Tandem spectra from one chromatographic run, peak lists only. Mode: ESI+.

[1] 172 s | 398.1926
383.2025 / 22
270.8653 / 23
255.8497 / 16
254.8395 / 100
253.8443 / 22
252.8413 / 16
250.8478 / 32
238.8436 / 20
236.8589 / 100
221.9100 / 20
206.8211 / 54
189.8400 / 17
170.9973 / 27
165.0728 / 19
102.9438 / 39
91.1154 / 34
84.9582 / 17
81.0350 / 16

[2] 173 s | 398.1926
382.2219 / 25
301.7971 / 19
300.8737 / 20
254.8395 / 100
252.8576 / 26
251.8176 / 18
250.8478 / 25
249.8087 / 16
242.9079 / 24
240.8048 / 16
233.8521 / 18
232.8395 / 15
212.8520 / 16
207.8434 / 13
176.8984 / 13
140.9118 / 13
116.9252 / 24
79.0526 / 17

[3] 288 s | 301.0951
215.0876 / 9
200.9262 / 18
182.9162 / 12
143.8682 / 9
142.0726 / 9
140.9118 / 100
132.9971 / 17
129.0721 / 26
128.8746 / 17
122.9497 / 19
120.9524 / 9
97.0240 / 10
91.0529 / 32
84.9563 / 9
79.0490 / 11
77.0338 / 18
72.9346 / 41
65.0345 / 26

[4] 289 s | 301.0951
294.8745 / 19
229.0928 / 23
226.0804 / 21
222.0380 / 28
192.0791 / 33
156.0800 / 19
140.0437 / 17
128.0629 / 25
127.8639 / 51
122.9519 / 34
111.8663 / 25
106.0663 / 28
91.0529 / 100
78.0409 / 16
77.0392 / 26
72.9381 / 53
65.0345 / 34
55.9302 / 22

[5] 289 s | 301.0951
228.0937 / 13
227.0844 / 17
213.0789 / 16
200.9204 / 26
165.0649 / 37
148.9728 / 16
145.0978 / 15
115.0523 / 25
114.8856 / 29
111.8706 / 21
96.9334 / 13
91.0529 / 100
80.0636 / 13
79.0526 / 13
77.0338 / 19
72.9399 / 13
69.0274 / 21
65.0345 / 20

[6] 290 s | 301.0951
232.1345 / 22
203.9243 / 18
194.8765 / 22
165.0728 / 15
140.9531 / 47
134.1060 / 20
129.0651 / 26
127.8616 / 20
115.0501 / 12
105.0699 / 27
100.9360 / 20
91.0510 / 100
84.9638 / 18
79.0490 / 30
77.0374 / 21
72.9346 / 33
65.0345 / 36
60.9815 / 13

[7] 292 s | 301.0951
245.1387 / 23
182.9134 / 21
180.9183 / 21
153.0659 / 30
150.9093 / 19
132.9169 / 17
127.8639 / 23
122.9497 / 51
119.0631 / 71
115.0567 / 27
113.9074 / 41
100.9504 / 100
97.0059 / 26
91.0510 / 99
79.0526 / 19
72.9311 / 41
65.0395 / 22
60.9831 / 26

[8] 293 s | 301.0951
215.0846 / 16
205.0976 / 20
182.9106 / 29
143.8977 / 32
140.9604 / 100
129.0651 / 23
127.8639 / 27
122.9519 / 28
120.9502 / 19
115.0523 / 16
105.0720 / 22
91.0510 / 36
84.9619 / 19
77.0356 / 24
72.9364 / 59
65.0312 / 20
64.0926 / 22
56.9585 / 22

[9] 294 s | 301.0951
236.8558 / 16
232.1282 / 20
202.9176 / 45
200.9320 / 21
180.9128 / 15
173.8989 / 17
144.8687 / 18
127.8639 / 19
122.9497 / 37
120.9457 / 29
111.8706 / 22
103.0518 / 33
93.0650 / 21
92.0533 / 36
91.0529 / 100
84.9544 / 17
79.0526 / 18
77.0374 / 20

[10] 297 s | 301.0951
198.9330 / 26
182.9106 / 30
154.9702 / 16
144.0818 / 22
143.8977 / 15
142.9152 / 16
127.8616 / 27
120.9502 / 44
116.9296 / 17
111.8922 / 22
106.9616 / 18
105.0720 / 28
92.0552 / 16
91.0529 / 100
84.9544 / 34
77.0374 / 42
72.9364 / 58
65.0362 / 32

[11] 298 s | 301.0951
298.0625 / 19
268.8186 / 16
182.9134 / 18
144.8613 / 17
128.8676 / 15
127.8708 / 15
125.8683 / 23
122.9474 / 46
120.9569 / 26
117.0690 / 25
116.0684 / 12
115.0501 / 15
111.8879 / 100
91.0549 / 67
77.0374 / 22
67.0513 / 17
65.0362 / 39
53.0370 / 22

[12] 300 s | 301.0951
203.0838 / 22
167.0818 / 21
160.9146 / 24
155.0848 / 21
144.8638 / 43
129.0697 / 21
115.0589 / 46
112.9639 / 17
111.8641 / 75
107.0187 / 26
103.0580 / 45
91.0529 / 100
89.0301 / 33
81.0681 / 19
79.0545 / 34
77.0392 / 46
67.0513 / 57
65.0378 / 32

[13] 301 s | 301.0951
228.1029 / 14
217.0966 / 77
215.0696 / 33
198.0884 / 44
180.0882 / 21
154.0775 / 16
144.8835 / 20
120.9547 / 21
117.0690 / 25
115.0545 / 25
111.8663 / 18
108.0030 / 19
91.0529 / 100
84.9600 / 60
77.0338 / 60
72.9346 / 22
67.0513 / 18
65.0345 / 33

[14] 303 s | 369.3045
131.0858 / 10
129.0721 / 9
119.0854 / 24
117.0712 / 18
115.0545 / 10
107.0843 / 8
106.0747 / 9
105.0678 / 76
103.0538 / 13
95.0851 / 17
93.0670 / 23
92.0572 / 8
91.0529 / 100
81.0681 / 38
79.0526 / 63
77.0356 / 62
67.0513 / 30
65.0378 / 13

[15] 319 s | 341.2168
255.1106 / 19
240.8969 / 20
213.1566 / 21
185.1281 / 30
178.0759 / 20
167.0713 / 53
160.1032 / 18
158.9714 / 19
156.0852 / 30
129.0628 / 21
128.0583 / 19
119.0006 / 18
116.0529 / 16
106.9023 / 23
91.0529 / 100
86.9478 / 26
85.9530 / 17
84.9563 / 19

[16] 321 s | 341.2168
294.0670 / 13
279.1093 / 14
184.1079 / 100
182.9355 / 18
179.0929 / 20
168.0883 / 11
156.0928 / 13
146.9297 / 11
133.0868 / 11
131.0694 / 15
128.0606 / 17
120.0877 / 13
115.0567 / 14
107.8606 / 24
100.9524 / 13
93.0709 / 12
91.0549 / 38
79.0526 / 15

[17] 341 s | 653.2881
244.1212 / 63
242.1019 / 78
230.1034 / 91
197.0618 / 80
193.0984 / 72
181.0945 / 83
156.0954 / 83
154.0750 / 66
145.0978 / 66
143.0865 / 96
142.0751 / 66
129.0744 / 77
121.0650 / 63
119.0876 / 93
109.0282 / 78
105.0657 / 98
91.0529 / 100
79.0508 / 77

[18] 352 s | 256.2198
228.0782 / 13
209.8687 / 47
153.0760 / 24
152.0626 / 37
142.0677 / 12
141.0721 / 52
129.0767 / 14
128.0629 / 94
126.0543 / 38
117.0646 / 19
116.0684 / 13
115.0479 / 100
103.0580 / 12
102.0469 / 12
91.0529 / 75
79.0526 / 29
77.0374 / 70
65.0362 / 32

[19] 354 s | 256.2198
239.0903 / 20
227.0813 / 34
226.0773 / 32
153.0735 / 22
152.0526 / 24
151.0602 / 21
141.0721 / 53
129.0697 / 48
128.0653 / 100
127.0532 / 45
115.0523 / 93
105.0678 / 48
104.0636 / 27
98.9602 / 31
91.0529 / 78
79.0508 / 48
77.0356 / 89
76.0262 / 20

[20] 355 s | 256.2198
235.0487 / 52
225.0603 / 100
215.0936 / 16
213.0789 / 36
202.0850 / 30
201.0683 / 15
165.0754 / 15
152.0652 / 17
141.0697 / 26
128.0653 / 31
117.0624 / 27
115.0567 / 56
103.0497 / 23
91.0529 / 26
79.0526 / 19
77.0338 / 64
72.9329 / 20
65.0329 / 31

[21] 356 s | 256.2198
239.0871 / 24
237.0825 / 24
226.0835 / 39
215.0816 / 27
202.1461 / 20
165.0675 / 24
153.0659 / 16
152.0601 / 22
142.0751 / 20
140.9652 / 17
131.0366 / 54
128.0629 / 28
115.0457 / 100
112.9117 / 22
103.0621 / 23
91.0568 / 47
79.0545 / 21
77.0374 / 96

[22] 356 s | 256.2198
239.0808 / 32
237.0699 / 35
226.0743 / 42
225.0756 / 26
213.0700 / 46
152.0601 / 47
146.9371 / 47
141.0746 / 47
139.8597 / 100
128.0583 / 32
127.0532 / 29
126.0543 / 39
123.8633 / 62
115.0545 / 26
110.0109 / 26
91.0529 / 45
79.0526 / 39
77.0392 / 28

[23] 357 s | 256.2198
252.1619 / 27
240.0942 / 20
239.0871 / 29
238.0759 / 100
237.0731 / 25
228.0998 / 22
226.0804 / 43
211.0589 / 19
202.0821 / 31
152.0526 / 25
128.0676 / 31
117.0646 / 48
115.0545 / 26
91.0471 / 27
89.0339 / 24
77.0356 / 42
74.0114 / 21
59.9221 / 29

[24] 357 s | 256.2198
252.0969 / 24
239.0840 / 35
226.0773 / 38
216.9610 / 46
213.0640 / 26
199.0542 / 24
165.0780 / 24
151.0451 / 27
141.0770 / 24
138.0437 / 23
115.0545 / 32
105.0699 / 37
91.0549 / 49
79.0526 / 28
77.0356 / 100
75.9316 / 51
72.9364 / 30
65.0312 / 23

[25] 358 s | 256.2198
239.0808 / 74
238.0727 / 22
226.0743 / 43
225.0848 / 31
224.0638 / 22
214.0866 / 29
163.0549 / 35
159.0746 / 41
153.0608 / 21
128.0583 / 24
115.9229 / 22
115.0523 / 97
105.0280 / 29
103.0518 / 24
91.0510 / 27
77.0338 / 68
65.0428 / 100
60.9815 / 41

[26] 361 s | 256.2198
215.0846 / 21
190.0683 / 85
173.0932 / 16
166.0811 / 33
165.0754 / 30
153.0659 / 17
152.0576 / 18
141.0721 / 41
131.0811 / 16
130.0665 / 27
128.0560 / 37
117.0668 / 16
115.0567 / 100
105.0678 / 17
91.0529 / 53
87.9062 / 20
77.0356 / 35
65.0362 / 18

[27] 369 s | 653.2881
267.1239 / 100
193.0984 / 77
181.1000 / 40
179.0820 / 40
169.0977 / 43
167.0818 / 53
147.1182 / 48
143.0889 / 42
128.0653 / 40
121.0965 / 55
117.0712 / 55
105.0699 / 67
93.0689 / 76
91.0529 / 79
83.0474 / 56
81.0699 / 39
79.0508 / 51
77.0374 / 54

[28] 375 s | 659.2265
642.4805 / 38
424.9651 / 25
302.8251 / 69
180.0992 / 39
165.0544 / 64
158.0981 / 84
151.0753 / 37
146.1050 / 42
145.1077 / 33
137.0192 / 21
131.0858 / 21
124.0775 / 22
119.0832 / 27
117.0668 / 41
105.0657 / 26
95.0831 / 23
91.0549 / 100
81.0718 / 32

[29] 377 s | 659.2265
389.1245 / 38
198.0740 / 24
197.0876 / 19
175.0772 / 24
162.1002 / 19
159.0772 / 21
153.0709 / 18
150.1312 / 32
131.0834 / 35
129.0651 / 20
127.0739 / 20
119.0787 / 55
105.0678 / 34
95.0910 / 24
93.0689 / 32
83.0511 / 20
80.0581 / 19
79.0526 / 100

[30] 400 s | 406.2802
281.2634 / 29
194.0890 / 32
178.0731 / 46
165.0701 / 35
155.0797 / 40
152.0626 / 25
145.1003 / 33
141.0746 / 25
127.0555 / 39
118.0606 / 87
115.0501 / 65
106.0684 / 25
104.0594 / 30
103.0559 / 100
93.0650 / 38
91.0529 / 96
84.9544 / 34
77.0356 / 44

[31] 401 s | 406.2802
213.1536 / 32
205.0888 / 44
196.1151 / 54
181.0972 / 34
180.0882 / 31
179.0820 / 31
178.0731 / 46
165.0780 / 78
156.0775 / 51
153.0558 / 100
147.1034 / 51
141.0697 / 31
118.0650 / 67
105.0678 / 43
103.0538 / 76
91.0568 / 90
79.0526 / 39
77.0374 / 83

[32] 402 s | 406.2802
211.1362 / 27
196.1123 / 56
181.0917 / 22
180.0800 / 20
179.0793 / 25
178.0813 / 38
165.0754 / 25
129.0674 / 21
118.0673 / 40
117.0712 / 19
115.0567 / 32
105.0720 / 23
103.0538 / 61
91.0549 / 100
84.0816 / 22
81.0699 / 20
79.0508 / 29
77.0356 / 41

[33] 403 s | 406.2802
399.2959 / 22
307.1161 / 25
268.2051 / 28
221.1274 / 21
196.1123 / 21
165.0728 / 45
155.0797 / 61
153.0735 / 30
142.0775 / 21
141.0697 / 49
128.0653 / 43
115.0523 / 28
103.0518 / 25
91.0549 / 100
79.0545 / 33
77.0356 / 38
67.0546 / 31
65.0329 / 26

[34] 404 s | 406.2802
336.1953 / 28
209.1373 / 45
206.1156 / 29
203.0867 / 35
166.0784 / 23
165.0623 / 33
141.0673 / 41
136.9187 / 23
131.0858 / 23
129.0651 / 39
128.0629 / 43
117.0668 / 21
115.0545 / 40
105.0699 / 40
103.0518 / 41
91.0510 / 100
79.0526 / 36
77.0374 / 42

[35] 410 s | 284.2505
265.0981 / 29
254.1051 / 21
234.2057 / 35
227.9454 / 36
165.0649 / 64
153.0709 / 46
141.0697 / 21
133.0820 / 41
129.0744 / 24
128.0629 / 34
115.0523 / 34
103.0601 / 24
100.0725 / 23
91.0510 / 25
77.0374 / 48
72.0428 / 100
67.0513 / 20
65.0345 / 27

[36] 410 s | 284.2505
226.0773 / 14
211.0619 / 23
166.0652 / 19
165.0649 / 14
151.0501 / 34
141.0746 / 17
129.0697 / 12
128.0653 / 18
105.0678 / 28
100.0725 / 28
91.0510 / 31
79.0490 / 25
77.0374 / 21
72.9329 / 25
72.0410 / 100
67.0529 / 16
65.0378 / 13
62.9966 / 14

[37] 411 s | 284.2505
253.1082 / 7
240.0878 / 8
239.1251 / 6
238.0790 / 8
214.0806 / 9
189.0684 / 8
152.0626 / 35
141.0697 / 12
129.0674 / 9
128.0653 / 11
115.0567 / 13
104.0511 / 7
100.0786 / 30
91.0529 / 9
79.0545 / 9
77.0356 / 19
72.0410 / 100
65.0279 / 7

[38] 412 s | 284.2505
242.1114 / 9
241.1033 / 9
239.0871 / 25
230.1065 / 8
215.0846 / 8
165.0754 / 9
162.9896 / 13
152.0601 / 11
116.0662 / 11
115.0523 / 16
103.0538 / 12
101.0799 / 9
100.0786 / 40
91.0432 / 15
86.0991 / 8
80.0471 / 43
77.0374 / 20
72.0410 / 100

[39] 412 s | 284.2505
252.1034 / 10
242.1019 / 10
240.0974 / 8
231.8384 / 8
226.0773 / 9
218.0985 / 10
153.0684 / 11
146.0581 / 10
142.0799 / 17
141.0673 / 13
137.0791 / 10
128.0653 / 25
127.0578 / 8
115.0501 / 25
100.0684 / 29
91.0529 / 20
79.0526 / 9
72.0428 / 100

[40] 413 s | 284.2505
241.0970 / 14
226.0712 / 36
224.0577 / 14
178.0731 / 15
165.0701 / 24
152.0626 / 14
141.0648 / 36
129.0674 / 17
117.0557 / 28
115.0567 / 37
104.0594 / 18
100.0725 / 41
91.0490 / 25
81.0607 / 14
79.0545 / 32
77.0392 / 14
72.0445 / 100
65.0378 / 15

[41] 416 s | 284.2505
254.1019 / 25
240.0910 / 24
239.0840 / 40
226.0835 / 38
202.0908 / 20
184.0829 / 28
168.0591 / 29
154.0724 / 17
152.0601 / 29
151.0551 / 19
129.0767 / 20
128.0606 / 33
116.0640 / 17
115.0523 / 37
106.0663 / 100
91.0568 / 30
81.0644 / 23
79.0563 / 19

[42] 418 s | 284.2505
255.1041 / 14
228.0937 / 13
227.0967 / 12
226.0835 / 11
203.0896 / 13
166.0758 / 11
153.0633 / 14
152.0626 / 21
129.0721 / 14
128.0583 / 39
119.0787 / 21
116.0551 / 12
115.0523 / 100
105.0699 / 27
103.0559 / 16
91.0549 / 26
88.0271 / 12
77.0356 / 21

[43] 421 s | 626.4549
273.1429 / 31
264.1529 / 23
207.1125 / 54
159.1055 / 64
156.0979 / 31
155.0848 / 50
152.0349 / 53
145.0978 / 27
143.0865 / 39
136.0343 / 37
131.0858 / 26
129.0721 / 34
119.0787 / 24
105.0699 / 38
93.0709 / 22
91.0549 / 100
79.0508 / 43
67.0529 / 22

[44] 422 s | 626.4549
433.2419 / 24
334.2362 / 46
285.1713 / 43
246.1456 / 29
197.0934 / 25
195.1136 / 100
184.8916 / 30
180.0662 / 38
155.0899 / 27
152.0273 / 35
128.0606 / 23
121.1055 / 27
117.0624 / 38
107.0505 / 37
105.0636 / 48
93.0670 / 31
79.0490 / 25
77.0356 / 18

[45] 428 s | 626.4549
281.0473 / 31
266.9969 / 27
265.0182 / 36
250.9677 / 31
248.9881 / 24
208.9982 / 16
208.0381 / 19
207.0360 / 100
191.0031 / 23
157.0990 / 13
131.0881 / 13
129.0721 / 13
117.0690 / 18
105.0720 / 14
91.0549 / 20
79.0526 / 11
77.0356 / 14
73.0465 / 69

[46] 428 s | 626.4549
281.0507 / 23
267.0002 / 43
266.0350 / 10
265.0182 / 26
250.9645 / 28
250.0643 / 9
248.9881 / 28
240.9445 / 9
209.0101 / 9
208.0204 / 13
207.0360 / 100
191.0003 / 26
148.9628 / 15
117.0668 / 12
105.0741 / 11
91.0549 / 9
81.0663 / 9
73.0448 / 57

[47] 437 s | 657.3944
169.0977 / 25
159.1159 / 27
155.0848 / 30
145.1027 / 28
143.0840 / 32
142.0702 / 40
131.0858 / 25
129.0697 / 40
119.0832 / 29
117.0668 / 27
107.0865 / 27
105.0699 / 52
93.0689 / 42
91.0510 / 100
81.0663 / 51
79.0526 / 56
77.0338 / 36
67.0479 / 30

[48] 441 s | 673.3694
362.1453 / 17
249.0946 / 22
145.1027 / 26
143.0865 / 18
131.0834 / 34
129.0767 / 20
128.0583 / 17
127.0762 / 17
119.0854 / 27
117.0734 / 35
105.0678 / 47
95.0851 / 22
93.0709 / 19
91.0510 / 100
81.0681 / 24
79.0508 / 43
77.0374 / 23
67.0513 / 33

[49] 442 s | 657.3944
169.0818 / 14
162.9896 / 15
155.1740 / 14
141.0721 / 16
133.0986 / 17
131.0905 / 21
129.0744 / 17
127.0716 / 17
119.0876 / 25
117.0668 / 28
105.0678 / 43
95.0831 / 28
93.0670 / 50
91.0510 / 100
81.0681 / 48
79.0526 / 50
77.0356 / 40
67.0513 / 41

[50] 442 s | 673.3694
253.0919 / 23
202.0792 / 27
143.0816 / 22
133.1009 / 22
131.0905 / 38
129.0697 / 42
121.1055 / 44
119.0809 / 25
117.0734 / 25
115.0457 / 31
105.0678 / 41
95.0831 / 42
93.0689 / 31
91.0529 / 100
81.0681 / 47
79.0526 / 73
77.0338 / 28
67.0529 / 57

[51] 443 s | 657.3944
154.0597 / 15
145.1003 / 19
143.0840 / 16
131.0834 / 27
127.0716 / 31
119.0832 / 27
117.0690 / 23
109.1008 / 16
105.0678 / 55
95.0851 / 34
93.0689 / 57
91.0510 / 100
81.0663 / 28
79.0526 / 67
77.0374 / 36
67.0496 / 32
66.0366 / 15
65.0345 / 24

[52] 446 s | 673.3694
335.1382 / 41
309.2172 / 28
269.9502 / 35
181.0807 / 29
169.1031 / 32
154.0597 / 24
143.0865 / 26
131.0858 / 42
129.0604 / 24
127.0716 / 25
119.0876 / 32
117.0668 / 36
115.0501 / 37
105.0678 / 49
93.0689 / 43
91.0510 / 100
81.0681 / 30
77.0356 / 35

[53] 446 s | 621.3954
233.1361 / 39
167.0845 / 30
135.0007 / 26
131.0858 / 64
129.0674 / 36
128.0629 / 24
127.0716 / 22
119.0832 / 30
117.0690 / 54
115.0545 / 24
107.0483 / 30
105.0678 / 56
93.0650 / 31
91.0529 / 100
79.0508 / 35
68.0518 / 22
67.0529 / 34
65.0345 / 21

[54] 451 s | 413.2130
360.2401 / 35
292.9489 / 26
166.0890 / 39
145.1027 / 43
135.1005 / 57
123.9066 / 30
119.0854 / 38
118.0650 / 33
116.0595 / 36
95.0851 / 44
91.0529 / 54
88.0214 / 100
81.0681 / 89
79.0508 / 53
77.0356 / 26
67.0513 / 41
65.0345 / 28
59.9839 / 97

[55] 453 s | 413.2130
159.9894 / 34
155.0262 / 36
144.0941 / 44
130.1645 / 34
125.0250 / 41
117.0734 / 27
115.0567 / 54
109.0987 / 34
105.0720 / 43
95.0811 / 36
93.0670 / 48
91.0510 / 70
88.0195 / 70
81.0681 / 37
79.0526 / 50
77.0320 / 68
67.0529 / 26
59.9871 / 100

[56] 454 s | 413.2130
260.1348 / 34
184.1190 / 43
165.0728 / 33
141.0673 / 28
131.0834 / 64
128.0629 / 37
117.0734 / 34
116.0507 / 35
105.0699 / 96
95.0871 / 38
91.0510 / 100
88.0214 / 71
81.0681 / 42
79.0526 / 77
77.0356 / 74
69.0682 / 42
67.0513 / 34
59.9855 / 34

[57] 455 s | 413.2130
328.0782 / 20
156.0826 / 18
144.0842 / 19
142.0775 / 18
129.0674 / 28
117.0712 / 19
115.0567 / 22
109.1008 / 20
105.0720 / 52
95.0831 / 21
93.0670 / 22
91.0510 / 49
88.0156 / 37
81.0663 / 28
79.0508 / 100
77.0356 / 42
67.0496 / 36
59.9855 / 47

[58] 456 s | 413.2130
365.0869 / 80
270.1284 / 43
143.0914 / 47
130.0688 / 54
128.0606 / 41
117.0668 / 41
115.0567 / 41
105.0699 / 66
95.0831 / 58
93.0670 / 52
91.0510 / 45
88.0175 / 55
81.0699 / 68
79.0508 / 100
77.0374 / 66
67.0513 / 54
65.0345 / 79
59.9887 / 66

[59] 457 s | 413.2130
384.2445 / 100
194.0976 / 28
171.0749 / 31
142.0775 / 35
129.0674 / 42
117.0646 / 36
116.0529 / 51
115.0545 / 34
105.0678 / 73
95.0851 / 41
93.0709 / 53
91.0510 / 73
88.0195 / 43
81.0681 / 93
79.0490 / 49
77.0356 / 52
67.0546 / 65
59.9839 / 42

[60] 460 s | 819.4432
543.2977 / 31
517.2696 / 51
243.0834 / 37
119.0854 / 61
117.0668 / 39
105.0699 / 66
101.0223 / 36
97.0260 / 91
95.0851 / 38
93.0689 / 66
91.0529 / 100
85.0261 / 68
81.0681 / 57
79.0526 / 82
77.0356 / 31
69.0308 / 32
67.0496 / 51
61.0247 / 39

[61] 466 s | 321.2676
128.0629 / 19
119.0698 / 8
115.0611 / 12
103.0518 / 24
95.0851 / 19
93.0670 / 27
92.0533 / 8
91.0510 / 83
83.0884 / 12
81.0663 / 51
80.0563 / 9
79.0526 / 100
78.0445 / 9
77.0374 / 98
69.0648 / 12
67.0513 / 77
65.0345 / 38
55.0494 / 17

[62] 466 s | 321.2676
165.0728 / 9
161.9491 / 13
141.0746 / 8
127.0532 / 8
105.0678 / 12
97.0603 / 9
95.0851 / 19
93.0670 / 22
91.0510 / 68
81.0663 / 46
80.0618 / 11
79.0508 / 100
77.0356 / 86
69.0682 / 27
68.0552 / 9
67.0513 / 64
65.0362 / 40
55.0509 / 29

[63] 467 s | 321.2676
306.0450 / 24
165.0780 / 22
154.0673 / 27
144.8983 / 21
141.0673 / 22
128.0606 / 15
115.0545 / 43
93.0689 / 25
92.0592 / 22
91.0529 / 61
83.0828 / 39
81.0681 / 45
79.0508 / 86
77.0356 / 100
69.0682 / 27
67.0496 / 71
66.0382 / 23
65.0329 / 22

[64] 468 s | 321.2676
305.1009 / 39
179.0081 / 36
165.0728 / 30
154.0673 / 30
152.0626 / 35
128.0606 / 82
127.0578 / 25
115.0545 / 82
105.0720 / 27
93.0709 / 25
91.0510 / 79
89.0320 / 31
83.0828 / 26
79.0526 / 60
78.0391 / 23
77.0356 / 65
67.0513 / 100
65.0329 / 25

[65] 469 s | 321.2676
171.0348 / 19
168.0724 / 25
154.0699 / 20
129.0651 / 18
128.0606 / 23
127.0509 / 29
117.0690 / 19
116.0595 / 24
115.0523 / 43
106.0621 / 26
92.0572 / 67
91.0529 / 52
81.0681 / 29
79.0490 / 33
77.0356 / 100
67.9320 / 24
67.0529 / 22
65.0345 / 25

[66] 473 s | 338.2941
209.1136 / 13
196.0894 / 17
178.0786 / 10
105.0699 / 17
100.0827 / 11
95.0851 / 12
93.0670 / 35
92.0552 / 11
91.0510 / 85
86.0516 / 15
83.0437 / 23
81.0681 / 50
79.0508 / 68
77.0356 / 100
69.0665 / 25
68.0552 / 9
67.0529 / 25
65.0345 / 27

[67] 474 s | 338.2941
183.0684 / 14
145.1027 / 14
144.0818 / 11
141.0697 / 16
117.0557 / 25
107.0822 / 11
93.0689 / 23
91.0529 / 65
83.0828 / 22
81.0699 / 46
79.0508 / 89
77.0356 / 100
72.0410 / 57
70.0716 / 23
69.0648 / 45
67.0529 / 58
65.0362 / 24
55.0509 / 40

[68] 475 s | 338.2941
292.1266 / 16
182.0953 / 20
120.0787 / 32
115.0523 / 22
105.0678 / 20
95.0811 / 29
93.0689 / 46
91.0549 / 91
82.0696 / 18
81.0681 / 48
80.0545 / 22
79.0454 / 71
77.0356 / 100
72.0410 / 34
69.0665 / 61
67.0496 / 65
65.0362 / 55
55.0129 / 65

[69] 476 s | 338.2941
179.0847 / 12
152.0652 / 13
100.1155 / 14
93.0670 / 24
92.0533 / 11
91.0529 / 72
83.0828 / 13
81.0663 / 16
80.0563 / 12
79.0508 / 96
77.0356 / 100
72.0410 / 26
70.0630 / 11
69.0682 / 30
67.0529 / 47
65.0362 / 47
56.0542 / 12
55.0524 / 35

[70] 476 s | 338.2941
293.1170 / 7
180.0745 / 8
173.0851 / 7
165.0649 / 9
128.0560 / 8
94.0624 / 11
93.0670 / 18
91.0510 / 33
83.0474 / 10
81.0699 / 16
79.0490 / 100
77.0356 / 48
73.0465 / 11
72.0376 / 13
69.0648 / 24
67.0479 / 31
65.0345 / 11
55.0524 / 16

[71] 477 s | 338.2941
289.1201 / 38
186.0479 / 18
107.0886 / 22
105.0699 / 44
95.0851 / 26
93.0670 / 23
91.0510 / 100
86.0611 / 36
83.0866 / 20
81.0663 / 53
79.0526 / 78
77.0356 / 88
72.0428 / 51
70.0579 / 25
69.0648 / 31
67.0513 / 100
65.0362 / 20
55.0509 / 36

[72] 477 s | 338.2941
267.1072 / 19
151.0526 / 39
115.0523 / 19
94.0267 / 19
93.0630 / 25
91.0490 / 100
86.0535 / 16
83.0847 / 42
81.0699 / 49
80.0508 / 26
79.0490 / 95
78.0372 / 17
77.0356 / 43
72.0740 / 54
69.0665 / 36
68.0602 / 15
67.0563 / 63
65.0362 / 35

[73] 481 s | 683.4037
290.2100 / 25
177.1679 / 20
163.1072 / 20
136.0749 / 23
129.0651 / 23
126.0589 / 22
119.0854 / 27
115.0545 / 20
109.1094 / 23
107.0822 / 20
105.0678 / 22
93.0709 / 32
92.0611 / 22
91.0529 / 100
81.0644 / 23
79.0526 / 48
77.0356 / 29
67.0529 / 48

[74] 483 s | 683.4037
184.8972 / 44
179.0793 / 17
162.9975 / 18
161.0158 / 27
131.0834 / 14
129.0697 / 28
121.0920 / 32
119.0787 / 15
117.0712 / 25
107.0907 / 13
105.0678 / 37
95.0851 / 30
93.0670 / 59
91.0510 / 100
81.0681 / 35
79.0526 / 50
77.0356 / 29
67.0496 / 72

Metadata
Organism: Gambierdiscus carpenteri
Method: DDA UPLC-HRMS/MS
Strain: Gam1BOL080513
Material: dinoflagellate cell extract
Data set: Global mass spectrometric analysis reveals chemical diversity of secondary metabolites and 44-methylgambierone production in Philippine Gambierdiscus strains
